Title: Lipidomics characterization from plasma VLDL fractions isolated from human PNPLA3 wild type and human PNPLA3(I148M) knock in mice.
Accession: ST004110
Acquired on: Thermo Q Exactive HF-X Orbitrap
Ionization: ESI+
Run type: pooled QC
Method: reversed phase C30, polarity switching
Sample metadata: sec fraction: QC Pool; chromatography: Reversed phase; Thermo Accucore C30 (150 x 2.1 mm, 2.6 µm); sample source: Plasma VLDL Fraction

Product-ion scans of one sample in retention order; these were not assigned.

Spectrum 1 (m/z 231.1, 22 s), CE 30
HIGH (>30%)	223.7 65.5 122.8 65.5 146.2 84.4 151.0 104.0 64.2 54.3 63.0 85.0

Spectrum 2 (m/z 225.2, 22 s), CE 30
HIGH (>30%)	67.9 68.1 150.7 55.1 84.4 142.1 109.3 113.3 77.2 141.4 77.2 135.2 56.6 61.4

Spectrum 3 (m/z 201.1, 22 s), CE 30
HIGH (>30%)	109.5 97.4 184.7 65.3 60.2 187.7 160.1 65.3 113.3 68.0 158.2 54.3 97.1 107.8

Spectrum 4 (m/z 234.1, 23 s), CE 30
HIGH (>30%)	224.6 225.0 121.3 112.3 100.4 81.3 155.3 67.4 125.6 160.1 172.4 181.7 86.8 71.6

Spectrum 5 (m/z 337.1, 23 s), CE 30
HIGH (>30%)	221.0 221.0 301.5
MID (10-30%)	184.8 59.2 71.1 301.5 162.9 85.4 235.9 60.2 219.0 122.6 77.5

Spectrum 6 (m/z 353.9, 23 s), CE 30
HIGH (>30%)	221.3
MID (10-30%)	301.5 302.6 81.7 74.3 71.2 74.3 63.1 65.7 134.7 74.1 92.8 162.1 77.6

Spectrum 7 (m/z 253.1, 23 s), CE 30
HIGH (>30%)	220.8
MID (10-30%)	62.9 218.4 52.2 187.6 138.0 57.3 50.5 65.7

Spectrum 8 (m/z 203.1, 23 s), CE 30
HIGH (>30%)	156.1 77.4 88.5 179.2 111.6 172.0 77.3 71.1 110.6 65.5 160.5 57.0 63.7 71.0

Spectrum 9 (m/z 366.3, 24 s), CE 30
HIGH (>30%)	223.8 223.8 63.0 154.8 63.0 102.5 60.5 278.8 77.4 191.6 310.9 303.7 71.0 260.5

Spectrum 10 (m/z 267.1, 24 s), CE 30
HIGH (>30%)	223.8 223.8 68.8 89.5 241.9 66.2 260.3 59.5 108.1 71.7 65.9 171.4 68.9 127.3

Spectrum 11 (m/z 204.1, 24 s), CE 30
HIGH (>30%)	68.3 84.7 102.5 98.2 147.5 194.1 188.4 68.2 70.1 84.7 65.3 200.6 89.6 102.1

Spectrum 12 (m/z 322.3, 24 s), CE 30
HIGH (>30%)	222.8
MID (10-30%)	236.1 237.4 114.0 50.4 242.5 188.8 51.9 170.5 63.0 97.4 225.6 88.6 74.0

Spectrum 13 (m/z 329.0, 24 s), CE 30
HIGH (>30%)	221.5 301.5
MID (10-30%)	65.5 70.9 85.4 84.7 65.4 281.8 219.4 170.2 146.9 63.0 128.6 88.5

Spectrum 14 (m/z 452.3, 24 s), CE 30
HIGH (>30%)	221.5 221.5 301.5 377.3
MID (10-30%)	368.3 68.5 327.3 171.7 264.3 98.3 66.2 441.8 76.9 177.2

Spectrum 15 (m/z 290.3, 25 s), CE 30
HIGH (>30%)	222.0
MID (10-30%)	63.0 258.8 175.4 130.6 102.8 77.3 93.6 65.6 277.9 254.1 105.5 106.3 50.6

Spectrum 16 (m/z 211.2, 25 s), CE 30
HIGH (>30%)	108.9 110.8 73.1 63.0 68.3 190.8 178.7 134.5 172.5 71.3 65.6 89.8 63.1 63.1

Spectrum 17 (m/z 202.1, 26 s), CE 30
HIGH (>30%)	73.9 89.3 125.6 65.4 184.5 77.3 52.0 65.2 92.7 68.2 71.0 97.3 115.6 51.7

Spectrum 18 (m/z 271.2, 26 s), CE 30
HIGH (>30%)	223.1
MID (10-30%)	117.4 55.3 174.6 92.7 75.1 108.9 194.9 52.5 68.1 51.0 53.2

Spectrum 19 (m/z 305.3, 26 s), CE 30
HIGH (>30%)	225.3 70.9 55.8 89.3 279.9 143.0 71.1 120.9 62.8 84.7 111.6 117.6 51.0 112.8

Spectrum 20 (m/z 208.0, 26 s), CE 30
HIGH (>30%)	101.9 151.7 184.9 68.2 65.5 111.2 146.5 74.1 151.6 50.9 99.8 60.6 91.1 81.1

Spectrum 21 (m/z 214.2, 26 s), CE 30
HIGH (>30%)	71.1 73.8 79.4 60.6 63.0 60.1 144.0 185.1 63.6 77.3 175.0 62.8 56.1 109.6

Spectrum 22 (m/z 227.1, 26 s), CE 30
HIGH (>30%)	224.8 177.8 225.0 159.7 68.5 162.8 94.9 59.5 63.5 139.7 58.8 200.6 214.4 108.1

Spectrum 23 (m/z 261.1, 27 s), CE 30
HIGH (>30%)	224.6 224.6 233.7 125.3 56.3 63.5 51.7 224.0 111.0 51.6 71.1 68.2 65.4

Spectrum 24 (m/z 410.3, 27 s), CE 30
HIGH (>30%)	225.3 301.5 225.2 300.4 115.3 81.0 364.0 82.0 165.1 135.6 113.5 182.8 410.0 199.5

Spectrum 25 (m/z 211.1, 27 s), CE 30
HIGH (>30%)	63.2 166.3 65.6 201.8 87.4 74.4 77.8 143.7 141.9 97.6 149.8 68.3 70.3 141.9

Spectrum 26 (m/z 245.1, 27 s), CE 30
HIGH (>30%)	225.1 97.4 65.4 90.5 102.2 72.7 74.8 50.5 102.1 54.6 54.1 81.0 62.3 76.8

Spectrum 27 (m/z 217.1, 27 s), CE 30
HIGH (>30%)	69.0 116.6 139.9 108.7 69.0 124.5 71.8 58.5

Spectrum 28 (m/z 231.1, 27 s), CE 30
HIGH (>30%)	223.7 92.9 68.6 112.1 101.7 77.7 68.2 65.4 63.0 88.3 72.5 84.6 68.3 74.2

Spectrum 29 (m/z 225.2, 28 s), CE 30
HIGH (>30%)	222.7 71.1 196.5 82.8 61.0 63.0 71.0 62.2 75.8 68.2 60.5 161.1 50.4 101.9

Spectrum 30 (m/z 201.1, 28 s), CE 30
HIGH (>30%)	63.5 116.0 85.3 74.7 158.9 68.1 80.8 74.3 63.6 60.2 61.1 66.2 119.6 84.3

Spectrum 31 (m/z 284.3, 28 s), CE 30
HIGH (>30%)	222.5 81.7 215.9 174.5 74.1 63.0 92.8 71.1 56.5 101.7 65.6 53.7
MID (10-30%)	117.4 65.9

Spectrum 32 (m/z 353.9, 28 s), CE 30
HIGH (>30%)	221.0
MID (10-30%)	301.5 229.8 137.2 102.9 304.9 182.2 65.4 68.2 102.4 129.5 136.9 76.5 140.3

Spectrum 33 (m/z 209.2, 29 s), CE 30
HIGH (>30%)	117.8 63.4 127.6 154.1 79.7 63.6 52.1 56.2 132.9 91.5 66.5 62.3 63.6 171.2

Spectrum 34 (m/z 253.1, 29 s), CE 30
HIGH (>30%)	221.6
MID (10-30%)	88.7 63.0 229.1 81.1 173.9 65.6 207.6 68.2 145.8 109.3 71.2 238.4 110.4

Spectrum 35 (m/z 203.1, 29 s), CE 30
HIGH (>30%)	90.5 104.1 71.6 74.9 102.5 102.1 72.8 87.4 70.7 141.6 177.1 66.1 114.4 52.2

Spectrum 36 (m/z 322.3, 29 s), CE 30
HIGH (>30%)	225.5 65.5 285.0 120.8 284.6 89.0 283.9 227.1 186.6 263.9 52.9 84.9 63.0 64.0

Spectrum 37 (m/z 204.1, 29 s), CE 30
HIGH (>30%)	102.1 78.7 167.2 71.2 144.7 63.0 109.6

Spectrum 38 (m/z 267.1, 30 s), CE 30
HIGH (>30%)	222.3 222.3 160.7 77.1 126.1 165.5 90.6 167.5 236.0 88.4 68.2 74.0 74.1 108.9

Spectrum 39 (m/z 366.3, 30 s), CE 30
HIGH (>30%)	222.3 222.3 85.2 301.5 282.3 68.6 314.0 231.6 55.4 115.9 77.2 66.0 68.9
MID (10-30%)	82.8

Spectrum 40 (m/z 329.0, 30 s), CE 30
HIGH (>30%)	224.5 74.2 68.2 272.8 71.1 62.0
MID (10-30%)	185.7 177.6 53.3 62.6 65.5 97.5 88.5 58.8

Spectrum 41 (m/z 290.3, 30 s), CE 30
HIGH (>30%)	223.4 266.2 71.8 72.1 63.5 244.3 244.4 253.2 173.5 123.9 189.2 138.2 165.5 93.0

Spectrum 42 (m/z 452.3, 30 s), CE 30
HIGH (>30%)	221.5 221.5 301.5 225.0 102.1 72.3 435.8 384.2 84.3 258.3 67.3 449.5 99.5 68.9

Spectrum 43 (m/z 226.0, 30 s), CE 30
HIGH (>30%)	142.6 63.0 82.4 174.9 132.9 55.4 184.3 162.8 71.0 62.3 60.3 83.4 100.7 68.3

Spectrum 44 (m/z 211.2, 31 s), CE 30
HIGH (>30%)	65.5 71.1 63.0 91.5 65.4 94.0 125.8 62.3 83.0 129.1 135.4 63.0 61.8 65.5

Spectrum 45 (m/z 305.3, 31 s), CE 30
HIGH (>30%)	222.4
MID (10-30%)	62.9 68.3 81.1 137.1 68.3 197.2 99.6 74.2 125.7 63.1 269.6 114.1 108.4

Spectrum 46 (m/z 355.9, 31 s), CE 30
HIGH (>30%)	225.4 54.4 77.3 160.9 318.3 76.8 279.6 50.3 161.4 315.5 84.4 130.6 79.3

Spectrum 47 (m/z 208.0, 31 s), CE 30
HIGH (>30%)	63.5 58.8 78.1 68.8 55.5 55.2 63.5 77.9 61.1 131.6 87.4 133.8 58.8 57.2

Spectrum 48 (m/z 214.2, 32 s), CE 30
HIGH (>30%)	80.7 73.8 88.4 110.9 68.3 167.9 112.0 71.1 60.1 62.9 146.5 65.5 70.9 58.2

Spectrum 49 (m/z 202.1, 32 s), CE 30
HIGH (>30%)	115.3 102.1 65.6 174.6 68.1 137.2 171.4 93.7 143.2 101.1 149.8 159.0 53.0 68.1

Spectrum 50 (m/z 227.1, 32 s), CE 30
HIGH (>30%)	201.0 113.1 51.9 71.0 89.1 79.5 51.3 50.9

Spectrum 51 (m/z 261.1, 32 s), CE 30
HIGH (>30%)	221.8
MID (10-30%)	74.1 71.1 130.8 63.0 247.1 71.4 79.2 177.0 85.4 74.6 94.4 245.8 53.7

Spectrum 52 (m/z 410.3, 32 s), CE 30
HIGH (>30%)	221.8 68.9 225.0 225.0 221.9 68.9 370.4 231.6
MID (10-30%)	70.9 78.1 53.6 81.7 122.1 52.4

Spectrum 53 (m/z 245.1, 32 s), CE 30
HIGH (>30%)	224.6 68.2 107.9 65.5 68.3 115.3 175.8 70.9 60.7 72.1 63.0 50.9 75.5 77.4

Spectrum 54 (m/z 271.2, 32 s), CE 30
HIGH (>30%)	221.2
MID (10-30%)	165.4 119.7 216.7 70.1 71.1 64.9 114.3 65.5 51.5 68.1 105.7 126.2 53.7

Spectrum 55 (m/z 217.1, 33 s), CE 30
HIGH (>30%)	68.1 101.3 63.0 89.6 70.8 63.0 74.0 77.9 75.2 71.0 63.0 111.1 61.7 80.7

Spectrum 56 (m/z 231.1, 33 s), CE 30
HIGH (>30%)	223.7 62.8 91.6 107.0 80.9 111.7 68.1 55.8 68.2 99.4 82.8 86.7 77.4 123.2

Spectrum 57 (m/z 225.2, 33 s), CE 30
HIGH (>30%)	220.7 220.7
MID (10-30%)	65.4 68.3 59.9 72.5 68.4 183.8

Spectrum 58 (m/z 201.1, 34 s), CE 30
HIGH (>30%)	88.4 98.9 88.5 77.3 55.8 93.7 134.9 155.4 160.4 55.3 78.9 98.6 71.0 77.3

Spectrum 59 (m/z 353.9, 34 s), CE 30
HIGH (>30%)	221.3 301.5
MID (10-30%)	68.4 174.6 68.4 140.5 290.9 68.4 77.4 128.7 130.3 243.8 279.9 132.7

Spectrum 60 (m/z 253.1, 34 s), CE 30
HIGH (>30%)	229.3 70.0 142.0 72.3 201.0 99.5 112.1 77.1 90.1 64.7

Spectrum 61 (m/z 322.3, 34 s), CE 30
HIGH (>30%)	225.5 65.5 68.2 92.8 63.0 102.1 184.1 104.6 89.7 103.8 62.9 89.8 62.9 115.9

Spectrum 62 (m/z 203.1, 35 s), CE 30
HIGH (>30%)	170.7 58.3 65.6 77.3 71.1 90.3 97.4 54.2 55.5 65.4 52.5

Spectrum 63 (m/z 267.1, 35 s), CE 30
HIGH (>30%)	220.7
MID (10-30%)	102.1 239.9 115.3 113.5 146.7 60.3 77.7 156.5 181.9 178.6 64.5 121.3 80.2

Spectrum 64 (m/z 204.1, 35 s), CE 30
HIGH (>30%)	54.6 102.1 75.8 63.1 105.6 67.9 68.3 65.7 80.9 56.5 92.9 76.4 112.8 79.6

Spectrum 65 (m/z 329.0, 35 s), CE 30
HIGH (>30%)	223.4
MID (10-30%)	68.2 68.2 68.2 65.5 62.9 114.4 84.5 92.7 86.5 65.6 104.0 90.9 128.4

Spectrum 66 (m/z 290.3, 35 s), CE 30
HIGH (>30%)	222.3
MID (10-30%)	277.1 63.0 77.4 158.0 207.8 255.8 262.5 260.7 60.4 175.9 74.2 77.3 222.9

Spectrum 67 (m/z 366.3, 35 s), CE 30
HIGH (>30%)	222.3 85.3 271.5 98.3 222.3 66.1 58.8 108.4 346.8 96.8 120.1 87.9 63.5 63.8

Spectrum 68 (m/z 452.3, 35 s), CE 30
HIGH (>30%)	222.0
MID (10-30%)	301.5 418.6 67.8 133.5 169.7 60.4 77.2 65.2 195.4 218.0 65.1 134.6 62.7

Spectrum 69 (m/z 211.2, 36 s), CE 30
HIGH (>30%)	63.1 102.2 128.2 71.1 65.6 58.8 160.1 93.0

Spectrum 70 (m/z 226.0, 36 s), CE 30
HIGH (>30%)	221.4
MID (10-30%)	68.4 71.2 51.7 140.3 71.3 65.7 71.2 129.1 57.2 156.3 97.5 77.6 128.5

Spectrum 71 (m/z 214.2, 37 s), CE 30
HIGH (>30%)	60.6 67.7 125.0 109.2 133.8 54.6 69.4 77.6 69.5 64.3 74.3 54.1 61.1 56.8

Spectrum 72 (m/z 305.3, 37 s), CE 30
HIGH (>30%)	223.1 189.0 159.6 168.7 61.4 156.2 91.2 66.1 108.0 262.7 181.3 53.8 58.5

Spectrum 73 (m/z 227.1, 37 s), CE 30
HIGH (>30%)	225.5 74.1 76.3 115.3 175.8 74.0 181.9 159.7 206.1 94.5 68.1 68.2 217.8 157.6

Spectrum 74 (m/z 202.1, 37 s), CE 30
HIGH (>30%)	53.0 71.7 195.2 63.5 78.2 71.7 94.5 174.6 142.8 85.2 63.6 109.5 57.0 68.7

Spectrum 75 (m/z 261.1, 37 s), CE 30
HIGH (>30%)	221.1 221.1
MID (10-30%)	245.1 242.8 65.6 243.9 71.2 65.6 89.6 83.2 63.1 52.6 50.4 50.1

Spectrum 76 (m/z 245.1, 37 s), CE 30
HIGH (>30%)	225.4 168.9 202.6 108.9 77.4 80.9 194.5 198.5 68.9 77.8 91.3 102.5 119.5 90.8

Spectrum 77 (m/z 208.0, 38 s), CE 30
HIGH (>30%)	71.8 153.0 73.8 114.6 98.7 81.7 113.4 62.2 62.2 128.5 52.1

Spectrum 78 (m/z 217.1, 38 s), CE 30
HIGH (>30%)	68.2 53.8 63.0 107.1 62.9 80.8 107.2 207.1 184.7 164.0 51.1 67.0 65.6 65.6

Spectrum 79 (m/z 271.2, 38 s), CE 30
HIGH (>30%)	223.8 137.8 66.2 81.2 135.1 63.0 88.6 68.7 83.7 93.6 140.3 127.2 89.0 61.9

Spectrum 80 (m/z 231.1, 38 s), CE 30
HIGH (>30%)	225.2 77.4 99.5 222.2 110.3 102.0 158.8 185.0 82.1 195.0 88.5 231.0 106.4 226.3

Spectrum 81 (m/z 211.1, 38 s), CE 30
HIGH (>30%)	74.2 63.0 99.5 131.5 65.5 55.6 63.1 71.1 102.5 101.3 74.1 53.5

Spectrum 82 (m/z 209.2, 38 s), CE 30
HIGH (>30%)	68.7 150.0 61.1 103.0 52.8 136.9 66.0 61.0 158.0 152.0 101.8 56.5

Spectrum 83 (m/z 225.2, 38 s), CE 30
HIGH (>30%)	220.7
MID (10-30%)	68.2 150.6 68.3 102.5 65.6 140.3 68.3 59.5 76.8 196.8 66.4 54.4 63.1

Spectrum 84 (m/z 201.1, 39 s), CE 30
HIGH (>30%)	78.0 68.8 92.4 91.3 146.1 78.0 54.3 69.1 85.2 55.6 56.6

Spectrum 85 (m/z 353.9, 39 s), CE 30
HIGH (>30%)	221.0 301.5
MID (10-30%)	220.9 71.2 286.0 327.1 68.3 316.4 341.1 290.0 74.2 66.4 119.8 66.9

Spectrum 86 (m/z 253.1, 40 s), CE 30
HIGH (>30%)	221.3
MID (10-30%)	65.5 108.3 90.6 143.9 125.8 79.3 56.0 68.1 88.5 52.9 59.1

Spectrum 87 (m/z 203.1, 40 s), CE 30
HIGH (>30%)	174.6 150.5 68.2 98.5 68.1 74.2 95.1 106.6 172.2 92.9 158.0 188.5 77.5 203.3

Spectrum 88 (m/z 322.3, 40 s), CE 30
HIGH (>30%)	223.8 71.1 53.1 120.9 159.6 78.1 272.5 80.2 68.1 83.6 68.2 54.4 88.7 84.5

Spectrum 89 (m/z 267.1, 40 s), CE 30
HIGH (>30%)	221.9 221.8 68.3 102.1 68.2 144.7 97.0 60.8 195.7 152.7 105.7 88.4 65.5 91.0

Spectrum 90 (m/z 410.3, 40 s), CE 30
HIGH (>30%)	221.9 221.8 202.3 63.5 51.4 184.3 221.8 68.6 223.1 175.6 57.7 260.0 93.5 227.7

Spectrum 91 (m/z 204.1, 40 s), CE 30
HIGH (>30%)	73.8 74.1 181.4 65.5 51.7 149.4 122.6 102.1 67.6 65.6 86.5 54.2 144.5 64.2
